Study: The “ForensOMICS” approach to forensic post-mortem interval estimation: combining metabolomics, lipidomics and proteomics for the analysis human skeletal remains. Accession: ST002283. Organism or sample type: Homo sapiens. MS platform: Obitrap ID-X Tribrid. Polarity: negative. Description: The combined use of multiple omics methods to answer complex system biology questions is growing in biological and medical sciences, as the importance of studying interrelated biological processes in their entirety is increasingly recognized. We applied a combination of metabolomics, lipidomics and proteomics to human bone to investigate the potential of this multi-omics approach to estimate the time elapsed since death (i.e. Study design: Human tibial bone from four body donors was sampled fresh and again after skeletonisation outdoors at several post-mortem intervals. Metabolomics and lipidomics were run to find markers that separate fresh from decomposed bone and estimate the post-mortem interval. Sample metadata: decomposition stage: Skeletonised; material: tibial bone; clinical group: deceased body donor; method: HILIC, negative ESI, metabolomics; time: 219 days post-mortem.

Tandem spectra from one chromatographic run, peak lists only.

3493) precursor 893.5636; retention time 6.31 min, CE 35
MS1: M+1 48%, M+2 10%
158.9743 100
100.9328 67
115.9198 37
352.8191 18
453.1252 16
353.1846 15
565.4274 15
573.2134 15
392.8068 14
249.0694 13
131.0337 11
105.9781 8

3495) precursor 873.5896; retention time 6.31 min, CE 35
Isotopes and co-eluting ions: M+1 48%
112.9848 100
759.5970 25
223.8877 7
641.2324 6
716.3351 6
520.6437 6
740.2881 6
237.2832 5
111.9607 4
98.0607 3

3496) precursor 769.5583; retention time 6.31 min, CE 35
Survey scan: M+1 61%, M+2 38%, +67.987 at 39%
733.5820 100
769.5576 66
508.4457 44
490.4356 40
538.4557 10
407.3617 6
299.3708 5
186.1237 4
116.0709 4
270.7474 4
405.0834 4
238.1668 4
139.1398 3
130.0866 3
131.9985 3
121.8666 3
107.1102 3
129.0485 3
107.9866 2

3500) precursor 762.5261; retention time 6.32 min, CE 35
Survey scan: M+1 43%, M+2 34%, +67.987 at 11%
762.5266 100
726.5491 89
546.4871 20
347.2206 10
501.1039 10
330.3607 9
349.9604 8
353.1748 7
124.1324 5
105.0840 5
101.0237 5
87.0718 4
92.0830 3

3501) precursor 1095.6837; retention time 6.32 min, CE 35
1059.7002 100
640.8950 85
453.4785 79
895.5269 77
1043.5730 76
604.2578 70
293.7523 69
1000.1814 68
287.2012 61
116.0007 40

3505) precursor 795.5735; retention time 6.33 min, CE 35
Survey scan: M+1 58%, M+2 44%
759.5964 100
795.5732 76
516.4504 41
534.4609 40
564.4714 10
168.1126 8
411.2588 7
364.3552 7
186.1232 6
130.0862 5
298.2471 4
433.3777 4
229.1536 3
116.0706 3
185.1644 2
546.4622 2
759.6789 2
685.5922 2
198.1227 2
342.2376 1
211.1442 1
367.2669 1
577.4890 1
365.3410 1
636.0432 1
736.1215 1
598.5306 1

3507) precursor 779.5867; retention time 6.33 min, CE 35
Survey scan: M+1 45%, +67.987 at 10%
733.5818 100
490.4355 36
508.4458 30
538.4564 17
411.2591 7
168.1130 7
186.1234 4
407.3615 4
130.0864 4
733.6580 3
185.1650 3
298.2482 2
338.3402 2
116.0709 2
733.6920 2
600.8785 2
367.2706 1
151.0870 1
229.1541 1
401.3874 1
189.8735 1
319.3195 1
319.0958 1
124.1310 1

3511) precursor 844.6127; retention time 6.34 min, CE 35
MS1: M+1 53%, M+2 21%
760.6002 100
517.4517 25
535.4630 25
158.9745 25
516.4500 18
534.4611 18
100.9328 17
526.3736 14
240.7728 14
347.2468 13
482.6500 13
228.1703 13
309.3626 11
243.2088 11
159.9006 11
120.0048 8
104.1287 8
93.0015 7
97.0350 6

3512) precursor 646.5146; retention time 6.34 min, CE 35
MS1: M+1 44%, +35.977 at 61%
602.4881 100
481.4040 17
333.9124 16
373.7217 15
306.0255 14
322.7540 14
287.2339 13
223.8449 13
135.8528 12
110.1257 12

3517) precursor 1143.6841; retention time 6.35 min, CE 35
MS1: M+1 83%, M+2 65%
1107.7062 100
1063.6818 28
550.2640 14
466.2100 9
1045.6661 7
654.5001 7
724.6890 7
637.7258 7
295.7345 6
573.6357 6
235.0470 6
222.8824 6
269.3056 5
164.0709 5
158.9464 5
179.1075 5
123.1573 4

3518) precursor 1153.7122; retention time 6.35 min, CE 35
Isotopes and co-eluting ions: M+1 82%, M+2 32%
1107.7045 100
1063.6813 28
550.2646 16
845.5745 11
505.1129 11
374.1718 11
1099.9741 11
688.2511 11
969.4244 10
937.1429 10
364.7962 10
179.8696 9
242.8301 9
313.1096 8
182.1656 8
150.0043 8
137.9796 7

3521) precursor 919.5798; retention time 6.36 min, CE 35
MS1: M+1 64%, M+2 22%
158.9744 100
100.9329 71
115.9199 44
741.6047 6
550.1761 5
314.0814 5
533.0065 5
569.4020 5
651.1785 5
447.8576 5
99.9251 4
135.8829 3
127.1034 3

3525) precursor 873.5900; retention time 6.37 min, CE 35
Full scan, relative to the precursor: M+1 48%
112.9849 100
759.6011 23
516.4501 19
645.5566 18
645.6141 15
124.1632 15
225.8342 14
167.8075 11
121.9808 10
103.9858 10
94.9428 8

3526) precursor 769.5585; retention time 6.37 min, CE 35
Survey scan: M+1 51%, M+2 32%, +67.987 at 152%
733.5823 100
769.5581 52
508.4462 42
490.4351 41
411.2597 11
746.0727 8
436.6522 7
397.3937 6
211.8246 6
94.0964 4
88.0175 3

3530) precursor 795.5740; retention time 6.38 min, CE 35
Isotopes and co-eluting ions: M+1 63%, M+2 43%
759.5966 100
795.5736 71
516.4510 47
534.4611 43
564.4722 16
168.1130 9
186.1234 8
411.2585 7
130.0863 5
364.3560 5
433.3773 5
185.1649 4
446.3744 3
298.2470 3
715.6029 3
354.8898 2
489.0505 2
116.0705 2
290.1751 2
118.8344 2
92.1131 1
116.9172 1
92.0682 1

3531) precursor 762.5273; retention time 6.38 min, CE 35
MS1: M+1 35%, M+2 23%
762.5304 100
726.5524 51
704.1735 14
641.7755 14
232.7840 14
497.6926 13
753.9059 13
352.8016 13
306.3727 12
229.8194 12
614.7419 12
219.8513 12
177.7956 11
224.2627 11
216.0556 11
152.0554 11
226.7684 11
245.0684 11
133.8517 11
94.9473 7
92.9949 7
92.9916 6

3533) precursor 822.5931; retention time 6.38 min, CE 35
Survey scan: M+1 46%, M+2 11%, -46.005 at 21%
822.5914 100
786.6141 74
759.5914 41
285.0883 34
310.8318 33
130.8513 27
96.9695 21
92.8822 21
98.9592 20

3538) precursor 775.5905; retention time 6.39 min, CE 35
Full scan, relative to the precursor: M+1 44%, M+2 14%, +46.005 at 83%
729.5780 100
597.3842 100
305.2561 67
147.1084 51
136.0833 50
145.0232 48
101.1005 37
94.8627 34

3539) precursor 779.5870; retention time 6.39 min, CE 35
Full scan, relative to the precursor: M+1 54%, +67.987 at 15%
733.5819 100
490.4355 28
508.4467 22
538.4557 15
411.2598 6
284.8282 4
251.9405 4
199.9884 4
136.9115 4
128.0165 3
105.8850 3
93.1120 2

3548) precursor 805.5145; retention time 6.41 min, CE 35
759.5975 100
516.4503 28
534.4609 25
627.5177 17
564.4713 14
645.5536 8
411.2586 6
168.1131 5
130.0863 4
186.1234 3
433.3771 3
298.2477 3
364.3567 2
185.1653 2
685.5966 1
367.2677 1
116.0710 1
421.3795 1
673.6372 1

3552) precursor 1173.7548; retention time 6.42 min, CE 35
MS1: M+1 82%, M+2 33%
1173.7549 100
257.1531 16
387.2157 5
955.5847 4
605.3820 4
277.1792 3
459.2366 2
1117.6969 2
895.5642 1
677.4058 1
1063.6335 1
826.4657 1
732.1589 1
457.9792 1
350.1670 1
364.0383 1
203.0085 1
283.1788 1
351.2083 1
382.1070 1
284.0654 1
239.8416 1
161.9446 1
260.7070 1
269.0849 1
173.1634 1
138.8492 1
127.1531 1
120.1102 1

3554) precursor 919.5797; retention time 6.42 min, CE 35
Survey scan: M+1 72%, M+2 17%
158.9744 100
100.9330 73
741.6010 24
323.9322 20
640.9196 19
446.8202 19
115.9200 18
180.7824 18
337.8287 18
227.7732 17
252.8089 16
265.3072 16
232.1252 15
126.0933 15
127.9176 13

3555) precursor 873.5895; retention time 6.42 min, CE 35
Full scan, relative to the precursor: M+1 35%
112.9848 100
687.5390 65
411.1150 41
645.5499 40
387.9746 33
102.9562 33
282.2475 31
118.9071 20
100.8635 17
105.9337 17
96.9566 16

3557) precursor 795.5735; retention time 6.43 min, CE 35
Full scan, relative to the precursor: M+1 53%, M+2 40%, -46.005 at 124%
759.5971 100
795.5741 78
516.4512 47
534.4618 43
564.4711 12
411.2585 9
364.3552 8
185.1655 5
378.0226 5
186.1235 4
289.0828 4
298.2484 4
490.2182 4
153.1860 4
114.9161 4
135.9614 4
116.0711 3
126.9661 3
106.0386 3
101.9661 2

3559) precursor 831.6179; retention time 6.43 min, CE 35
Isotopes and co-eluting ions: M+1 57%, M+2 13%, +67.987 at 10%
785.6125 100
542.4668 26
560.4764 20
590.4872 15
168.1131 6
614.1021 6
390.3733 5
175.9671 5
652.1484 5
308.2577 4
130.0865 4
202.0570 4
270.0352 4
165.9108 3
118.8377 3
124.1591 3
94.9804 3
105.9045 3
88.9028 2
95.0298 2

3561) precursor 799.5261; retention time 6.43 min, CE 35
96.9594 100
799.5243 92
593.4437 57
203.0177 56
378.6512 56
550.6962 55
443.4929 54
148.8323 53
186.9866 52
344.8582 52
96.9689 31
86.9686 28
89.1119 28

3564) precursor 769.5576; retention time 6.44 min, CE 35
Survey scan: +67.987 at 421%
733.5813 100
269.2361 73
705.4973 69
419.9442 67
383.2256 64
366.0613 63
543.5717 62
670.6649 60
296.8181 58
726.8050 58
380.4641 58
112.9015 43
108.8945 40
100.1061 39
123.8678 38
87.0296 27

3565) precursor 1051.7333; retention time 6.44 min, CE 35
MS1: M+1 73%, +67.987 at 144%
961.6995 100
917.6765 86
1005.7310 40
495.2445 34
873.4466 27
925.5848 27
713.5160 26
561.7212 24
979.3146 22
130.1402 19
171.9719 17
158.8346 17
150.1817 17
141.9253 16
126.1129 15

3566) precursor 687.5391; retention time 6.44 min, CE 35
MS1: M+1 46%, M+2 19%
509.3281 100
687.5413 60
266.1190 43
512.3203 43
434.3015 41
118.8633 38
318.0003 37
426.0517 37
331.8328 36
420.4368 35
96.9280 35

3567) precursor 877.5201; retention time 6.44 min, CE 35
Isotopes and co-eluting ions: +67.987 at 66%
174.9550 100
699.5583 63
146.9603 50
831.6528 44
741.6070 44
625.9821 22
506.0752 22
207.0627 17
131.0606 14

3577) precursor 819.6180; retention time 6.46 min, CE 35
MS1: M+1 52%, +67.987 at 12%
774.6155 100
517.4540 30
535.4644 28
534.4608 14
516.4506 13
565.4748 12
168.1130 8
130.0863 7
564.4715 4
186.1234 4
425.2748 4
773.6140 3
426.2761 3
434.3807 3
365.3597 3
364.3564 2
243.1694 2
312.2642 2
199.1800 2
140.0709 2
700.6158 2
404.3499 1
433.3768 1
397.4719 1
301.9987 1

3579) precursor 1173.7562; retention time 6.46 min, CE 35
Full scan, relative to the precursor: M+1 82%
1173.7550 100
257.1528 16
387.2159 4
955.5893 3
605.3823 3
277.1791 3
1117.6997 2
459.2355 2
677.4041 2
895.5674 1
1162.6702 1
655.9718 1
543.5869 1
520.8926 1
429.8224 1
244.9391 1
205.1578 1
257.7751 1
124.1619 1
136.8363 1
136.9066 1
122.0580 1

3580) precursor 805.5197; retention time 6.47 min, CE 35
759.5986 100
627.5170 40
534.4612 27
516.4507 23
564.4722 11
645.5536 6
168.1127 6
298.2484 5
411.2573 4
186.1236 4
364.3566 4
102.9561 3
687.5412 3
433.3780 3
130.0861 2
116.0708 2
263.8535 2
440.7027 2
243.0539 2
219.1945 2
161.1791 2
147.9725 2
115.9595 2
98.9791 1

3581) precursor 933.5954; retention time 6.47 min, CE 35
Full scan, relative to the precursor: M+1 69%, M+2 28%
158.9744 100
100.9329 73
115.9199 44
347.3369 5
193.2209 5
223.2588 5
301.0447 5
316.7192 4
436.3772 4
393.8901 4
165.1541 4
230.0127 4
245.0950 4
124.0114 3
99.9247 3

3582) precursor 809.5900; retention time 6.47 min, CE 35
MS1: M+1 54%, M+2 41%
774.6154 100
535.4644 32
517.4534 26
534.4609 12
516.4504 12
565.4744 11
130.0863 7
168.1130 6
564.4694 4
186.1235 4
364.3559 3
565.4224 3
425.2754 3
426.2760 3
312.2635 2
594.4174 2
365.3601 2
169.1164 2
131.0898 2
411.3574 2
493.7565 2
252.9034 2
211.9112 2
234.1167 2
184.9595 2
199.1800 2
191.9907 2
219.8274 2
90.0680 2
165.8821 2
119.1420 1
99.9741 1
120.1479 1

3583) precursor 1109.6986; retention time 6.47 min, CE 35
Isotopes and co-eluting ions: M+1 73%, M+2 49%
1073.7235 100
1029.6935 40
432.2242 9
661.8839 9
259.8880 8
220.7701 8
297.2523 8
221.1795 7
226.0985 7
164.0440 7
200.2082 7
167.8356 7
184.8898 6
186.1229 6
121.9590 5
123.9582 5

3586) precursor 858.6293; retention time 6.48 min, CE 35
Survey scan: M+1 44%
773.6125 100
534.4614 38
516.4508 30
564.4722 21
168.1134 9
130.0865 7
794.5558 7
425.2742 7
763.4290 4
336.8307 4
561.2714 4
454.1303 4
577.1694 4
312.2638 3
335.8239 3
414.2266 3
98.8772 2
92.0488 2

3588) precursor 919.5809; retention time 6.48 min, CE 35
100.9329 100
741.6028 78
158.9746 65
115.9202 53
233.9478 52
306.8042 50
575.5803 48
490.8438 47
279.0157 47
903.2509 46
534.0292 46
916.7184 46
701.5097 46
315.9245 45
270.0420 45
573.7684 45
346.1100 44
563.1654 41
175.1892 41
178.0656 38
212.7606 38
173.0288 37
113.0588 32

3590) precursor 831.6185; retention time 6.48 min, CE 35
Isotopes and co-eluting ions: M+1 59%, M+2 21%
785.6117 100
542.4672 34
560.4765 32
411.2611 15
596.2346 13
599.6744 13
443.3210 13
395.7343 13
457.9936 12
124.1401 12
341.9234 11
245.0905 11
241.1332 10
185.0386 10
99.8729 9
98.9136 7

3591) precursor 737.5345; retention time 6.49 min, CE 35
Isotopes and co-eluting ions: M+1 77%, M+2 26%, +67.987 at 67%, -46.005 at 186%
687.5413 100
168.0419 17
330.2243 10
647.6445 9
645.8438 9
450.2062 9
255.0786 9
304.9579 8
300.1965 8
257.7977 7
181.8897 6
105.9080 5
95.0944 4
